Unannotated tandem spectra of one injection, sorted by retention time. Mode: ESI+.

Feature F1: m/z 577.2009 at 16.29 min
237.1786 7
253.1521 18
295.1660 57
296.1406 8
393.1561 6
535.3741 100
536.3466 27
558.3871 7
560.3760 6
575.3195 58

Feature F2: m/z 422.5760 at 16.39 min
134.1115 50
148.1248 12
195.0951 9
260.2253 10
274.2719 14
296.1424 12
322.2672 9
336.2319 100
337.2541 39
338.1762 12

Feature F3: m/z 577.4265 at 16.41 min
237.0923 11
253.1110 15
265.2189 13
295.1531 51
393.1825 11
535.3339 100
536.3486 20
557.3959 9
558.3549 9
575.3385 100

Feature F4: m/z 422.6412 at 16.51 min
134.1182 46
135.1106 6
148.0613 6
195.1380 5
296.1746 17
322.1950 6
336.2671 100
337.2561 45
338.3444 6
350.3037 6

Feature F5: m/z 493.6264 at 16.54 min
269.0970 12
270.1353 6
381.2585 100
382.1716 22
449.3606 10
471.3941 12
472.3132 8
474.4373 5
475.2474 7
476.5494 5

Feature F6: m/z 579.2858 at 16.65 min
265.1906 20
295.2350 12
297.1635 19
357.2610 15
521.3843 45
535.3380 19
536.3661 22
560.4076 17
562.4883 11
577.3257 100

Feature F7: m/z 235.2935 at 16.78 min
147.0768 36
157.1145 29
159.0910 100
175.0914 50
176.1115 37
185.0831 54
189.0916 96
191.1189 67
203.0706 55
207.0781 22

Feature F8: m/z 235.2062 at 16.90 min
131.1005 27
147.1352 30
157.1582 33
159.0923 100
175.1006 59
176.0954 37
185.0762 45
189.0821 65
191.1081 64
203.0296 62

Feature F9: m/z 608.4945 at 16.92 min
300.1840 27
355.0417 100
431.1157 29
496.9878 24
551.3350 35
564.3193 26
589.3900 30
591.4860 56
606.3152 63
606.5092 30

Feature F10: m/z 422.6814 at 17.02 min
134.1297 5
148.0889 6
195.0983 6
322.2365 12
336.2427 100
337.2660 34
350.2802 9
351.2680 5
364.2882 4
377.2412 5

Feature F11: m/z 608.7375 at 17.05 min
268.9190 43
284.9537 19
355.0001 100
439.2756 13
519.4717 20
547.3972 15
571.4607 22
576.3954 20
590.3605 43
591.2993 20

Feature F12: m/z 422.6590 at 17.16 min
148.0756 11
195.1171 28
296.1814 7
322.2092 8
323.2002 6
336.2458 100
337.2383 28
350.2284 8
351.2747 7
377.2776 23

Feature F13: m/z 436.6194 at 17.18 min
134.0906 55
148.1134 14
195.0920 15
336.2493 53
337.3196 32
350.2406 100
351.2767 33
364.3404 9
365.2737 8
391.2623 12

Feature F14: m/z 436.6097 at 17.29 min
134.1182 24
148.1145 12
195.0927 12
336.2401 83
337.2648 29
338.2574 9
350.2510 100
351.2658 35
364.2753 14
391.2092 12

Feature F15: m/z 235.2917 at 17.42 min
147.0676 38
157.1140 39
159.1165 100
175.0821 48
176.0773 33
185.0945 40
189.1114 63
191.1107 53
203.0605 48
207.0406 23

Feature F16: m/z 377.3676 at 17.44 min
183.1080 15
197.1357 15
251.1477 43
252.1395 12
253.1710 30
283.2266 21
293.1873 100
294.2053 21
297.2132 16
307.2278 21

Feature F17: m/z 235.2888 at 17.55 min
131.1126 25
147.0978 40
157.1022 50
159.0866 100
175.1176 55
176.1284 35
185.0852 39
189.0842 76
191.1114 90
203.0836 67

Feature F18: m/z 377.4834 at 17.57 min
197.1013 13
251.1667 46
253.1421 21
269.2671 16
279.1609 15
283.1920 14
293.1767 100
297.2269 14
307.2575 21
335.2754 15

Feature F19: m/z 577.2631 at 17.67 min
241.1567 17
251.0947 34
326.1705 21
337.0204 19
341.0420 16
461.2863 32
462.2879 14
558.5088 18
559.3798 15
575.3351 100

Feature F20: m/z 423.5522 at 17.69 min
191.2054 64
203.1825 33
205.0993 58
217.1615 75
231.2056 67
245.1828 51
256.2984 29
271.2577 33
299.2060 100
377.2048 35

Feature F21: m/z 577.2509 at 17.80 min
211.0896 51
251.1046 53
263.1842 25
265.2513 71
326.1401 61
336.1663 39
339.0925 28
461.2444 64
556.2144 31
575.3730 100

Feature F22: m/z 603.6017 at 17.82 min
247.2389 36
265.1686 100
529.4742 47
545.3774 46
557.4158 50
561.3746 45
580.7550 41
582.2311 40
586.4158 42
594.2177 43

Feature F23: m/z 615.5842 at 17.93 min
339.2195 18
357.2567 13
505.4602 14
517.3018 12
523.3976 35
524.4427 14
531.3695 22
541.4308 23
597.4293 100
598.4930 30

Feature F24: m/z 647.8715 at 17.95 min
235.0204 10
291.1221 17
329.1805 15
347.1104 7
385.1841 38
386.1889 7
441.2780 100
442.2884 18
591.3234 43
592.3544 15

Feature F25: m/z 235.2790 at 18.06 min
147.1096 32
157.1214 35
159.1231 100
175.0874 46
176.1346 34
185.0580 38
189.1334 81
191.1062 89
203.0639 71
207.1612 29

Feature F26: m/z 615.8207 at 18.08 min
335.2295 9
339.1951 8
503.3575 10
505.3875 10
523.4166 20
524.4088 9
531.3869 8
559.3666 9
597.4505 100
598.4006 27

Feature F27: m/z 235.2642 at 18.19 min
147.1328 32
157.1192 42
159.1213 100
175.0803 63
176.0815 34
185.0543 55
189.1150 79
191.1131 90
203.0729 75
207.0995 45

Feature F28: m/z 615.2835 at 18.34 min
514.8243 28
523.3761 30
541.3689 30
553.7366 49
554.6976 100
567.8543 29
577.7582 32
595.5121 39
597.4301 83
613.2836 62

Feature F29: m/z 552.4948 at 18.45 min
361.8951 100
362.9033 17
491.1178 17
491.5995 12
492.5467 14
493.0030 15
493.2631 13
523.2592 16
523.6236 12
523.9531 12

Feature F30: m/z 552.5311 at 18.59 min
359.9039 16
361.8880 100
362.8476 13
490.4917 12
491.0754 14
491.4400 15
492.0316 14
492.3422 13
492.7306 20
523.8368 20

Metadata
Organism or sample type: Fungi
Instrument: amaZon X
Preparation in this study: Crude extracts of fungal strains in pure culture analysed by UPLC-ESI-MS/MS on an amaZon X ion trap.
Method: UPLC-ESI-MS/MS, amaZon X
Setting: root endosphere isolate
Material: crude extract of pure fungal culture
Project: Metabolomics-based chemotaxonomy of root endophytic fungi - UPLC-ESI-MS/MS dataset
